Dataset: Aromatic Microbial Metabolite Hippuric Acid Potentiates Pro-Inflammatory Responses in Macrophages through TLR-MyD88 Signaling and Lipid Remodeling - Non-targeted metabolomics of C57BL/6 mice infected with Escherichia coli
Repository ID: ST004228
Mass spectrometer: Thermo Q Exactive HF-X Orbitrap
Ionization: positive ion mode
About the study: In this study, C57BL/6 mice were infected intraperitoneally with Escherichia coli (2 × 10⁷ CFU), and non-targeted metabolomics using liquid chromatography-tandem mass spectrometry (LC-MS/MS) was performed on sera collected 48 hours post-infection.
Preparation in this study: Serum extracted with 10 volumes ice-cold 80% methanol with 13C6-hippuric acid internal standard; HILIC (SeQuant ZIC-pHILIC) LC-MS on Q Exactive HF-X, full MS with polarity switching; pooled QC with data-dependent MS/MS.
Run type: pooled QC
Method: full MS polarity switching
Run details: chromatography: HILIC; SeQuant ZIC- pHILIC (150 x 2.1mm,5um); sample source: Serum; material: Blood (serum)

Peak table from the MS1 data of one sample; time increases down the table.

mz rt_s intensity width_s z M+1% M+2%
497.1342 417 4.9e5 10 - - -
181.0864 417 4.3e5 8 - - -
348.0671 417 4.0e5 12 - - -
205.0731 417 3.7e5 9 - - -
205.0864 417 3.5e5 7 - - -
95.0607 417 3.5e5 74 - - -
216.1236 417 3.4e5 7 - - -
283.1271 417 3.3e5 9 - - -
212.1130 417 2.8e5 15 - - -
205.0927 418 1.6e6 8 - - -
104.0689 418 1.1e6 18 - - -
143.0732 418 7.7e5 9 - - -
308.1610 418 6.8e5 21 - - -
304.1759 418 6.5e5 8 - - -
212.1196 418 4.6e5 8 - - -
244.1185 418 4.4e5 47 - - -
171.0638 418 4.1e5 10 - - -
188.0648 418 3.8e5 17 - - -
205.1207 418 3.7e5 8 - - -
111.0444 418 2.8e5 51 - - -
144.0812 420 5.0e6 8 1 11 -
132.0812 420 3.7e6 8 - - -
416.1857 420 2.0e6 12 1 20 -
222.0978 420 1.1e6 37 - - -
188.0660 420 1.1e6 12 - - -
130.0655 420 1.0e6 15 - - -
267.0592 420 9.1e5 11 - - -
173.0813 420 8.3e5 54 - - -
155.0455 420 5.0e5 8 - - -
188.0916 420 4.7e5 10 - - -
160.0955 420 4.1e5 13 - - -
174.1606 420 3.9e5 13 - - -
107.0706 420 3.8e5 27 - - -
179.0455 420 3.0e5 15 - - -
206.0951 421 1.3e6 13 1 16 -
142.0655 421 6.1e5 15 - - -
177.0875 421 4.1e5 9 - - -
115.0545 421 3.4e5 8 - - -
332.1709 421 3.1e5 10 - - -
151.0969 422 4.5e6 12 - - -
51.2737 422 1.8e6 15 - - -
431.1696 422 4.2e5 12 - - -
300.1083 422 4.0e5 11 - - -
100.0396 422 3.6e5 10 - - -
295.1294 423 6.0e6 8 1 15 -
159.0921 423 5.8e6 13 - - -
118.0655 423 5.5e6 10 1 9 -
132.0811 423 4.0e6 7 - - -
245.0773 423 2.9e6 12 1 10 -
170.0605 423 2.2e6 13 - - -
212.0907 423 1.6e6 13 - - -
51.2740 423 1.3e6 16 - - -
120.0811 423 6.6e5 10 - - -
160.0761 423 6.0e5 16 - - -
189.0682 423 5.0e5 15 - - -
155.0455 423 4.9e5 8 - - -
149.1006 423 4.7e5 18 - - -
117.0575 423 4.6e5 7 - - -
95.0858 423 3.6e5 37 - - -
212.1083 423 3.6e5 26 - - -
239.1395 424 5.8e6 97 - - -
213.0953 424 1.2e6 83 - - -
205.1022 424 1.1e6 12 - - -
209.0562 424 9.4e5 11 - - -
205.1051 424 7.7e5 13 - - -
496.3407 424 6.5e5 6 - - -
115.0545 424 4.7e5 6 - - -
205.0888 424 3.5e5 25 - - -
135.1019 425 5.3e6 65 - - -
115.0505 425 3.6e6 7 - - -
127.0505 425 3.4e6 9 1 6 -
205.0922 425 1.5e6 11 - - -
243.0535 425 9.3e5 18 - - -
143.0733 425 7.9e5 4 - - -
118.0834 425 5.7e5 7 - - -
117.0575 425 5.3e5 11 - - -
212.0706 425 4.6e5 10 - - -
205.0746 425 3.9e5 10 - - -
188.0500 425 3.9e5 7 - - -
238.0748 425 3.6e5 15 - - -
182.0487 425 3.1e5 12 - - -
205.1070 425 2.7e5 17 - - -
212.0775 425 2.6e5 53 - - -
249.0616 426 9.9e5 17 - - -
195.1232 427 3.2e6 6 - - -
74.0239 427 4.8e5 15 - - -
118.0835 429 6.8e5 6 - - -
217.1551 429 4.2e5 12 - - -
152.0571 429 4.0e5 10 - - -
235.0930 429 3.1e5 10 - - -
173.0813 430 7.6e5 17 - - -
176.1286 431 8.4e5 17 - - -
162.0765 431 7.9e5 9 - - -
196.0973 431 4.8e5 11 - - -
313.9838 431 4.5e5 13 - - -
322.1767 431 3.6e5 8 - - -
274.0764 431 3.0e5 9 - - -
244.1120 431 3.0e5 13 - - -
90.0552 432 2.6e6 9 - - -
53.0235 432 1.6e6 131 - - -
